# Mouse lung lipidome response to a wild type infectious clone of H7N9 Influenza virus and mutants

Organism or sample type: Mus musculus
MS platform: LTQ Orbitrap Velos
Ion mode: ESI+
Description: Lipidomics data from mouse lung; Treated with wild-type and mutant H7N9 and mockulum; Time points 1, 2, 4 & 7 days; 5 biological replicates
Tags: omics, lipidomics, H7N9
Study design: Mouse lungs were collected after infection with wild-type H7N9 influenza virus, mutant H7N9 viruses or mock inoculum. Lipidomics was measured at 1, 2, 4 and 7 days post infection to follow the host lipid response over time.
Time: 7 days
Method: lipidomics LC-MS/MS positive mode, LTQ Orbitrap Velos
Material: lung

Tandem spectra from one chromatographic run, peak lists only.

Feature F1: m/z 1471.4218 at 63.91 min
peak_mz = { 597.5353,599.5795,601.6118,764.6494,847.5886,848.4282,849.2090,849.8915,855.6167,870.4393,871.5161,872.6718,873.6094,875.5430,895.4617,896.5327,897.5250,899.6127,920.6515,1189.9436,1228.2432,1454.2570 };
intensity = { 3,39,4,2,4,2,4,2,3,4,5,3,100,3,4,5,11,4,3,3,2,5 };

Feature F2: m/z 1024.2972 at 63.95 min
peak_mz = { 237.0515,577.2825,607.5224,615.6974,682.1853,740.7307,811.7130,823.7700,835.9148,838.8312,921.9816,927.4578,936.0094,939.7720,946.5461,947.4581,966.3591,980.4596,987.8434,989.0774,1006.0551,1007.1035 };
intensity = { 21,16,11,19,13,11,11,14,22,12,14,13,26,19,21,14,18,15,15,13,100,33 };

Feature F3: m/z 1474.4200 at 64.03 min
peak_mz = { 599.5602,600.6179,601.5775,603.4979,624.7352,625.7489,847.6664,855.4368,856.4668,857.5520,873.4767,874.5286,875.5717,876.3867,883.6058,899.8029,901.5200,905.9424,1376.3425,1385.7418,1455.9956 };
intensity = { 31,4,30,2,1,1,6,4,3,4,100,16,100,1,1,2,1,1,1,1,1 };

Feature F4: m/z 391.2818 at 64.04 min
peak_mz = { 113.0742,148.9861,167.0083,233.1043,251.0501,260.9974,279.1790,280.0344,331.2447,333.2279,346.3160,355.4324,373.3508,374.3319 };
intensity = { 29,88,19,1,1,19,100,2,1,1,1,1,10,1 };

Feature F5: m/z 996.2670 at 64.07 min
peak_mz = { 207.0531,237.0281,237.7756,251.0139,266.9749,281.0120,311.0630,341.0490,355.1087,371.0914,385.2078,429.0993,445.1050,459.1943,503.1561,519.1559,533.2445,607.1394,681.3616,963.4049,964.4243,977.9512 };
intensity = { 6,100,4,2,3,7,16,6,12,10,7,9,7,10,6,6,5,10,3,3,3,3 };

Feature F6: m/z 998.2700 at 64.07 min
peak_mz = { 127.1296,150.1780,163.0595,223.0624,229.1145,237.0776,238.0781,239.0740,299.0599,311.0972,314.8260,355.0661,645.4253,735.5779,754.1451,793.7341,994.0636 };
intensity = { 2,2,3,4,2,100,24,19,2,4,2,3,2,3,2,2,3 };

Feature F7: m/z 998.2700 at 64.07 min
peak_mz = { 237.0594,238.0358,239.0611,281.1263,311.1118,312.2213,313.0635,341.0698,355.1482,357.1713,371.0880,385.1937,429.2525,445.1867,446.0894,459.1969,460.2471,503.1189,519.4044,521.1595,609.2296,938.1323 };
intensity = { 100,30,30,8,14,5,5,6,6,5,8,6,5,6,5,5,5,6,4,6,9,7 };

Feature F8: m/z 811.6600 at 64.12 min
peak_mz = { 184.0493,185.0116,392.3286,393.3190,420.4565,421.3796,626.5786,627.6851,628.6691,669.8177,670.7412,750.7122,751.7018,752.6420,753.4503,793.0498,793.7505 };
intensity = { 34,1,3,1,2,1,2,5,7,1,9,5,77,100,5,2,9 };

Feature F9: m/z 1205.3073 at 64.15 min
peak_mz = { 282.1866,325.0085,342.0467,355.1150,429.2236,445.1953,638.6263,787.1133,798.8613,807.6907,852.9828,866.6757,875.7256,881.9684,987.7794,1127.9286,1146.1274,1147.9182,1148.8235,1187.9795,1188.7345,1190.9395 };
intensity = { 38,38,34,65,95,41,26,36,26,41,27,25,42,27,53,48,68,48,32,79,100,50 };

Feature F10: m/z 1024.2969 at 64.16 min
peak_mz = { 237.1037,311.1180,311.9539,355.0984,518.8687,563.2828,681.3029,743.2343,755.4027,785.8152,809.8718,838.6147,864.8296,893.8826,920.7964,926.9365,965.0913,965.8662,968.0748,977.2643,1008.0575,1008.9879 };
intensity = { 15,3,1,1,2,1,2,2,3,2,2,1,3,1,2,2,2,6,3,100,18,4 };

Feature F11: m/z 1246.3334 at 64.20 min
peak_mz = { 573.7191,593.5154,601.2947,750.7173,782.8276,810.7513,836.9078,847.5593,851.7383,862.1002,954.0967,1014.2365,1017.6627,1078.1469,1154.4344,1163.0232,1189.2297,1190.8265,1205.5137,1211.1602,1214.1392,1229.7593 };
intensity = { 35,26,20,21,28,23,22,34,31,39,26,30,18,31,26,25,24,35,30,41,27,100 };

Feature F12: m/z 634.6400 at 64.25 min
peak_mz = { 93.0695,95.0852,97.1008,109.1008,121.1006,135.1162,252.2673,253.2708,254.2743,264.2675,265.2708,266.2740,268.2987,282.2779,283.2812,284.2842,286.3091,368.3872,369.3899,370.3940,615.6241,616.6340 };
intensity = { 1,3,3,2,2,2,11,12,3,81,100,29,40,19,21,5,2,2,3,1,2,7 };

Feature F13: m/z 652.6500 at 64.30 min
peak_mz = { 297.3678,311.2651,589.6329,607.4871,616.5854,632.7358,634.6667,635.4404 };
intensity = { 1,2,2,2,3,3,100,7 };

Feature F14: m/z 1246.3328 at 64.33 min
peak_mz = { 485.8904,625.4615,628.6283,769.0596,882.8386,934.7396,948.8966,964.2535,993.1482,1000.1078,1019.8149,1028.6472,1063.9266,1106.1594,1123.8978,1130.2506,1132.9257,1183.0527,1186.1338,1211.9790,1228.2472,1229.1868 };
intensity = { 24,19,24,19,16,17,17,24,19,16,29,20,20,19,18,19,24,17,65,52,100,41 };

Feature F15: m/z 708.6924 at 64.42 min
peak_mz = { 95.9830,184.0722,185.0754,495.2626,551.3253,565.0045,607.3867,663.4487 };
intensity = { 3,33,6,67,100,4,63,16 };

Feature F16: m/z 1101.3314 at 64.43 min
peak_mz = { 149.0440,163.0593,181.0683,207.0307,207.0671,221.0831,223.0623,225.0422,237.0777,238.0786,239.0746,281.0514,285.0080,299.0606,311.0970,312.0995,313.0948 };
intensity = { 2,5,1,1,2,2,6,4,100,22,14,2,1,2,5,2,2 };

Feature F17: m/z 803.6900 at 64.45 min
peak_mz = { 184.0164,184.9925,186.0450,661.7439,662.6700,679.6633,744.7039,759.5051,760.5527,784.7880,785.7528 };
intensity = { 100,13,4,1,14,1,1,3,3,7,17 };

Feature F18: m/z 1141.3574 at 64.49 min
peak_mz = { 323.1271,462.6890,519.2039,532.4888,548.4744,652.6970,713.8916,721.4730,760.7318,770.0084,838.6027,851.8109,863.7316,868.2400,912.7485,938.9778,996.1108,1097.7361,1109.9305,1111.9624,1124.1390,1124.9755 };
intensity = { 15,19,23,16,9,12,16,20,26,16,46,22,10,29,16,27,21,23,13,32,100,7 };

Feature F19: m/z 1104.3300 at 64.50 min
peak_mz = { 149.0441,152.0903,163.0593,165.0563,181.0699,194.8285,221.0821,223.0623,224.0615,225.0578,237.0776,238.0783,239.0742,240.0759,241.0710,281.0500,311.0959,312.0975,313.0925,666.5768,836.8111,906.1073 };
intensity = { 2,2,6,2,2,1,3,6,2,3,100,40,33,5,2,2,4,3,3,1,1,1 };

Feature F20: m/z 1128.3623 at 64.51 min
peak_mz = { 430.2682,498.3876,513.6893,616.5684,647.8893,744.7035,830.5251,848.8446,866.5968,895.7964,897.1105,955.0493,1011.9550,1033.1958,1048.2025,1052.4585,1069.4525,1083.0192,1084.3330,1085.0148,1093.5311,1112.2314 };
intensity = { 3,13,4,4,5,4,5,4,3,5,4,4,5,4,6,100,11,6,10,6,3,6 };

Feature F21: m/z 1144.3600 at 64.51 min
peak_mz = { 237.1989,341.0949,355.0349,429.2557,445.1827,519.2018,577.1862,639.1827,686.9824,703.7601,757.0408,803.5481,824.8137,1010.0594,1022.9335,1055.5946,1067.3608,1068.1685,1084.9225,1095.3076,1114.2667,1127.0377 };
intensity = { 54,43,100,61,51,48,38,30,33,66,43,36,29,52,45,31,99,36,30,37,38,33 };

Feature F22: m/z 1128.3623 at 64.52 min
peak_mz = { 355.2584,429.2361,559.6971,607.4373,696.6504,761.7178,823.7983,866.0768,901.8146,941.1116,995.9403,1040.3323,1050.0885,1050.7908,1051.4647,1052.1477,1068.1868,1068.9911,1083.6890,1110.4921,1111.1946,1119.2618 };
intensity = { 4,5,7,7,5,5,8,6,5,4,5,6,12,14,100,6,10,6,44,19,8,7 };

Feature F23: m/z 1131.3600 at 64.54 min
peak_mz = { 485.8990,506.1748,522.4166,523.3534,554.2865,564.1959,708.6919,746.6296,767.5834,803.5253,811.7848,875.5293,955.1211,985.0435,1000.2324,1019.3932,1053.6962,1054.3607,1086.7902,1088.3889,1113.1354,1114.1725 };
intensity = { 14,10,7,18,17,8,13,16,9,12,19,11,9,11,14,21,27,100,6,22,8,28 };

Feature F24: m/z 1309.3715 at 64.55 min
peak_mz = { 280.8914,355.1370,359.1165,429.3597,429.9635,502.9934,821.3066,963.9581,1021.2308,1022.2845,1107.2153,1159.1064,1166.9017,1185.0908,1193.3177,1248.5504,1250.3354,1260.2468,1261.3613,1275.5846,1281.0518,1292.2443 };
intensity = { 4,14,6,7,7,25,5,9,10,7,5,4,5,4,7,5,12,6,100,31,6,12 };

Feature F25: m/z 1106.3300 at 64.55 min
peak_mz = { 118.9629,149.0439,157.1270,163.0594,223.0629,225.0508,233.0392,235.8536,237.0777,238.0787,239.0742,240.0755,312.0958,313.0977,357.0743,359.8525,377.0019,456.0882,495.5158,1045.4034 };
intensity = { 2,3,2,9,6,6,3,3,100,53,70,20,4,4,3,3,3,2,3,3 };

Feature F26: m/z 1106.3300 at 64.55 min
peak_mz = { 237.0262,238.0177,238.9662,759.3062,833.2963,834.2946,835.2720,1055.5740,1056.5510,1057.3186,1058.1534 };
intensity = { 2,1,2,1,2,2,2,3,15,100,1 };

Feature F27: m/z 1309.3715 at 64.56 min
peak_mz = { 268.3029,327.1065,355.1832,356.1332,371.1741,429.1849,430.3277,503.1805,504.3813,579.3419,668.4421,713.5986,727.9660,1074.7220,1244.4476,1250.0629,1258.4854,1259.7902,1260.4622,1274.5881,1277.9685,1291.1316 };
intensity = { 4,8,9,6,5,29,14,7,7,6,5,6,5,8,6,14,4,49,100,11,4,25 };

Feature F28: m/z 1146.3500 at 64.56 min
peak_mz = { 238.1171,312.1397,341.0279,342.1045,355.1293,371.1565,429.2167,431.1875,503.1395,591.8490,734.6714,769.6876,821.8252,824.7269,868.8907,1065.2714,1068.6464,1069.3621,1097.4873,1114.1818,1116.7953,1128.1348 };
intensity = { 30,25,32,26,60,100,23,51,34,42,23,32,30,31,47,38,43,91,35,31,31,44 };

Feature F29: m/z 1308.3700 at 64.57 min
peak_mz = { 281.1821,355.1944,371.2574,429.0930,503.2040,816.2177,890.3142,978.1292,1118.8954,1127.4020,1133.5677,1148.0927,1150.1432,1206.4238,1249.7158,1256.8247,1258.1627,1259.3904,1264.0009,1272.1753,1273.4723,1290.2280 };
intensity = { 7,38,13,27,22,7,8,8,12,6,13,10,8,21,12,8,27,100,7,9,23,42 };

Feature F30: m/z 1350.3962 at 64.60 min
peak_mz = { 429.2145,437.6859,471.2050,652.6606,730.9211,743.7075,764.9345,768.8333,840.7666,937.1062,943.9435,997.9487,1005.9840,1108.1619,1138.7946,1217.9133,1236.3654,1265.5675,1278.3002,1292.3564,1293.4102 };
intensity = { 38,15,41,24,17,37,100,29,60,77,62,37,39,52,42,21,20,97,34,58,29 };

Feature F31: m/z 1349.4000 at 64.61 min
peak_mz = { 741.8575,748.8728,757.7892,780.5839,834.0579,898.0237,1067.1190,1081.2122,1091.9468,1124.0886,1175.1049,1183.7034,1208.8984,1218.1095,1237.2799,1243.9348,1247.4497,1265.2966,1291.5740,1313.2679,1317.7930,1331.4290 };
intensity = { 23,37,26,23,69,34,35,96,33,24,50,23,68,55,67,37,26,50,22,19,35,100 };

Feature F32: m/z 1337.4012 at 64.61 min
peak_mz = { 322.9292,325.2810,342.9461,355.0878,356.2220,357.3226,371.1228,429.2288,430.3026,431.3394,503.2518,504.2699,505.1818,578.1137,579.3323,1096.7064,1144.0065,1215.8162,1261.4634,1275.4069,1278.0170,1303.1639 };
intensity = { 19,29,15,90,14,39,20,100,31,13,38,20,20,26,18,21,25,20,100,73,31,24 };

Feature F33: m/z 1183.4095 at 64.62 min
peak_mz = { 563.6672,583.8481,588.5941,671.5436,675.6863,676.8250,749.7758,776.6149,883.5513,925.2065,936.2124,968.0477,990.5773,1060.5447,1089.9561,1094.1748,1123.0500,1123.7401,1124.5256,1125.1569,1166.1147,1167.2224 };
intensity = { 28,18,28,17,20,17,17,45,38,28,17,20,16,27,34,19,29,17,25,47,100,80 };

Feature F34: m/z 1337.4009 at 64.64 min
peak_mz = { 281.0368,309.3251,327.0811,327.8882,340.9882,342.2103,355.1747,370.0930,401.0407,429.0306,430.2014,445.3131,503.1342,854.9216,1022.2363,1028.3673,1260.1036,1277.2297,1317.5624,1319.4108,1320.8345,1322.4330 };
intensity = { 19,18,25,13,30,17,100,16,24,73,53,15,27,16,18,15,38,14,13,15,13,30 };

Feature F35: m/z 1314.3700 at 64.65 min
peak_mz = { 141.8756,247.7739,285.0303,323.0574,333.1421,366.6875,419.3339,497.9239,1131.3723,1243.8805,1297.6614 };
intensity = { 20,22,22,19,21,23,18,30,21,25,100 };

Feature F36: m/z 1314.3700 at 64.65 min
peak_mz = { 1265.3800 };
intensity = { 100 };

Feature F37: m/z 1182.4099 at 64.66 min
peak_mz = { 252.1848,593.4310,723.7693,746.6885,754.6284,757.6853,774.5300,787.5555,823.9023,934.1268,939.6575,996.9448,1049.5226,1050.7706,1052.8706,1094.2651,1104.5527,1111.8975,1123.2361,1153.9795,1165.1105,1166.5457 };
intensity = { 16,25,26,29,18,17,16,43,30,17,18,23,28,64,31,31,20,17,34,33,100,41 };

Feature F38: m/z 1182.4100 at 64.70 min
peak_mz = { 550.4992,574.5484,584.5213,650.4119,756.9651,771.7351,837.8955,838.9648,884.7380,923.1970,941.7209,973.9779,1011.7350,1021.3232,1026.5486,1049.2992,1083.4983,1086.7166,1092.1926,1122.2042,1164.1256,1165.1825 };
intensity = { 17,16,22,26,20,17,16,22,25,21,21,18,23,30,20,25,33,17,16,27,93,100 };

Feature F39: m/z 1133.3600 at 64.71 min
peak_mz = { 533.3351,541.4141,572.4459,575.4449,602.6514,754.9257,791.4777,823.8839,877.7537,939.6063,1016.1168,1052.5051,1055.6268,1056.4692,1072.1475,1073.0809,1075.0774,1084.3577,1088.2114,1098.2258,1115.2776,1116.1866 };
intensity = { 6,7,6,7,7,7,8,11,7,11,8,7,23,100,12,33,14,21,6,12,36,10 };

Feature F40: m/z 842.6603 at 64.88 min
peak_mz = { 184.0350,185.0711,656.9572,657.6372,701.7910,757.7378,782.7321,783.7834,784.8257,795.6309,824.0900,824.9203,825.8444,833.7577 };
intensity = { 100,5,2,10,3,6,4,5,3,2,4,16,1,1 };

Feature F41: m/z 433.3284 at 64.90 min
peak_mz = { 99.0779,127.0726,141.0965,148.9497,166.9673,208.9861,210.9154,275.0771,288.3421,289.1675,293.1619,307.1631,318.9762,320.9156,321.9456,322.9906,324.0151,343.0930,345.0251,414.4900,415.3849,416.3029 };
intensity = { 16,61,62,18,3,5,4,100,6,89,32,28,5,47,4,38,3,3,12,4,19,9 };

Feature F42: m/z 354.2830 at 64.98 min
peak_mz = { 103.0609,175.0404,175.8186,266.9514,309.2340,335.1045,336.3969,337.2130 };
intensity = { 100,69,1,5,1,1,10,29 };

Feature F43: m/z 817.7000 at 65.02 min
peak_mz = { 184.0108,184.9812,186.0024,798.7778,799.7498 };
intensity = { 100,18,5,13,18 };

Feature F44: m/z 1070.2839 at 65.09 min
peak_mz = { 237.0759,238.0463,281.0662,311.1503,312.0877,341.0417,355.0725,356.0924,371.1570,385.1826,429.1718,430.1218,445.1859,503.2299,519.2948,533.2639,534.2222,608.1398,681.3187,682.3039,756.3489,1039.3857 };
intensity = { 100,34,8,16,7,6,16,11,14,9,12,9,6,6,6,8,7,7,8,8,10,6 };

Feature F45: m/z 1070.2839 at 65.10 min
peak_mz = { 237.0312,237.8172,266.9631,281.1317,311.0844,325.0343,341.0355,355.0698,371.0901,385.1510,429.0832,445.1468,459.2290,503.2148,519.1434,533.2608,607.3333,681.2695,755.2938,1037.3473,1038.3564,1052.0941 };
intensity = { 100,3,5,7,22,2,9,20,11,9,14,8,8,6,4,7,12,7,5,2,3,3 };

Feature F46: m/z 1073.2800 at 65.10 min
peak_mz = { 130.0654,163.0598,223.0628,237.0777,238.0782,239.0742,240.0753,241.2900,261.9903,276.2891,281.0528,300.0558,311.0970,312.0956,375.1605,457.7202,476.6778,479.7383,480.9787,794.6228,926.7662 };
intensity = { 1,2,8,100,37,24,4,1,1,1,2,2,4,2,1,1,1,1,1,2,1 };

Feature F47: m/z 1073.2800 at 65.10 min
peak_mz = { 237.0121,238.0068,239.0533,240.0184,281.0503,311.0984,312.1292,313.1339,355.1339,356.1064,371.1315,372.1452,373.2162,431.1312,432.1553,460.1798,461.2634,608.1307,609.2888,683.1924,758.2623,1055.1375 };
intensity = { 100,48,37,14,9,19,11,7,13,12,9,7,7,10,7,9,7,6,6,8,9,8 };

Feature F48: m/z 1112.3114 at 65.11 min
peak_mz = { 667.4409,684.2978,700.9415,733.7969,771.7852,837.9163,838.8894,861.5635,864.6821,927.2252,978.6272,989.6726,1000.0547,1031.8733,1038.5149,1041.0543,1041.7797,1053.0776,1054.4247,1077.1492,1095.2628,1096.0007 };
intensity = { 15,16,13,28,13,15,12,21,15,12,13,25,14,12,21,14,12,33,24,37,100,65 };

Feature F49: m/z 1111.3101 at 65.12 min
peak_mz = { 479.1598,713.6555,837.7933,839.7196,854.7391,857.8436,916.9358,950.3656,966.3260,1032.4607,1049.2186,1050.0466,1051.2808,1052.1459,1052.9130,1062.8628,1068.1191,1075.0596,1076.2460,1093.2487,1094.2009,1095.1044 };
intensity = { 16,16,29,28,16,15,21,16,20,17,33,16,45,32,25,17,18,28,21,74,100,30 };

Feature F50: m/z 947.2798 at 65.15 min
peak_mz = { 438.3241,478.5801,550.4476,663.6982,664.8318,665.5096,666.6022,683.9373,690.6382,741.6704,753.7502,783.6268,811.0811,820.7129,883.3068,884.0186,887.1606,888.3448,911.9247,916.0815,929.0699,929.9817 };
intensity = { 25,31,17,21,69,48,31,26,22,18,26,21,26,65,29,100,22,26,19,20,54,61 };

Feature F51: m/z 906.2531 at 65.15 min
peak_mz = { 147.0650,149.0441,167.0544,184.0723,207.0312,221.0831,225.0417,239.0935,266.9972,281.0498,285.0081,295.1017,299.0602,341.0161,344.9747,355.0681,359.0268,400.9828,415.0346,418.9937,429.0866,475.0018 };
intensity = { 3,49,12,5,3,60,41,31,4,39,32,5,49,55,9,100,83,13,18,8,30,4 };

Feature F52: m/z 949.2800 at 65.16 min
peak_mz = { 293.2839,575.6271,612.5765,649.8153,665.5859,691.6735,741.0765,770.8256,806.2333,817.4994,820.9786,837.8634,838.6976,840.7344,864.9042,867.5646,885.8951,889.8363,891.8933,917.9033,930.9365,931.7787 };
intensity = { 21,27,26,25,25,20,17,24,22,19,22,100,34,19,46,52,24,65,27,20,23,44 };

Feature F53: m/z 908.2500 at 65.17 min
peak_mz = { 149.0440,221.0830,222.0836,225.0416,239.0935,281.0496,285.0080,299.0602,300.0601,301.0570,341.0160,342.0164,343.0147,355.0678,356.0688,357.0658,359.0266,360.0268,361.0240,429.0864,430.0870,431.0845 };
intensity = { 80,85,21,59,45,45,40,55,20,21,54,26,31,100,45,55,97,41,52,23,18,20 };

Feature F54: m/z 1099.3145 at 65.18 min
peak_mz = { 237.2338,311.1942,328.3853,445.4048,577.8817,617.4662,708.8693,837.7157,890.1827,937.8064,967.2523,1018.2041,1022.5922,1036.1567,1039.1083,1040.7505,1054.3080,1063.2672,1064.1580,1067.1296,1081.0209,1081.9746 };
intensity = { 22,22,17,45,19,16,18,48,23,29,18,31,32,35,32,26,16,24,18,23,100,62 };

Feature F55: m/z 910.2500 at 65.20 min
peak_mz = { 149.0439,221.0829,222.0828,223.0792,225.0415,227.0377,239.0934,281.0493,285.0077,299.0603,301.0568,341.0157,343.0138,355.0674,356.0688,357.0655,358.0660,359.0277,360.0272,361.0238,362.0244,431.0849 };
intensity = { 86,89,30,35,61,31,43,42,40,56,40,40,49,78,63,100,31,68,53,88,33,31 };

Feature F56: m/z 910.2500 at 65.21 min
peak_mz = { 266.9291,268.8991,281.0752,282.0479,283.0223,340.9955,341.9844,342.9863,343.9855,345.0654,355.0380,356.0166,357.0494,358.0321,359.0230,429.0743,430.0937,431.0758,432.0794,433.0784,505.1735,893.2104 };
intensity = { 5,5,7,6,9,16,12,24,10,6,29,20,48,17,11,36,45,100,47,35,6,11 };

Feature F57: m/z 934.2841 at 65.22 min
peak_mz = { 429.1133,438.3919,516.4492,578.5233,588.6652,604.5026,605.5773,631.5885,632.6252,633.5117,634.6300,649.6439,652.2281,832.7061,874.6716,875.7321,888.7705,897.8661,898.9291,906.9518,915.8484,916.9637 };
intensity = { 65,17,17,16,18,20,23,18,69,41,19,25,40,32,27,21,40,20,21,22,100,68 };

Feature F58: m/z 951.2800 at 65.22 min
peak_mz = { 224.0315,290.2094,353.3456,386.3659,415.7563,462.4105,463.5431,577.7539,599.5253,617.5082,645.6066,666.9606,669.7314,795.1976,813.7159,877.4901,890.9670,901.8802,919.8772,921.2404,932.8925,933.9005 };
intensity = { 13,14,37,16,15,13,16,21,16,15,44,17,14,18,19,28,18,12,17,13,100,64 };

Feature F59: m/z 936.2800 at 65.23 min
peak_mz = { 305.9741,306.9973,357.1365,519.6299,634.4915,637.7115,655.6804,664.4930,716.5266,812.6503,822.6816,849.6152,873.4983,876.9525,877.8441,879.0052,881.7698,891.4329,899.6986,900.8773,917.7058,918.8374 };
intensity = { 52,16,20,17,35,47,16,15,15,14,22,20,16,23,37,22,18,16,28,14,100,66 };

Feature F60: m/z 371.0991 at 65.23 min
peak_mz = { 106.0859,116.9674,118.9830,134.9780,149.0440,151.0407,152.9880,159.0143,167.0543,184.8549,192.8964,195.0348,266.9976,268.9478,268.9766,281.0498,283.0469,285.0081,299.0602,301.0569,310.9945,355.0683 };
intensity = { 1,61,4,2,15,4,1,2,3,4,2,100,11,7,4,6,3,66,10,4,2,5 };
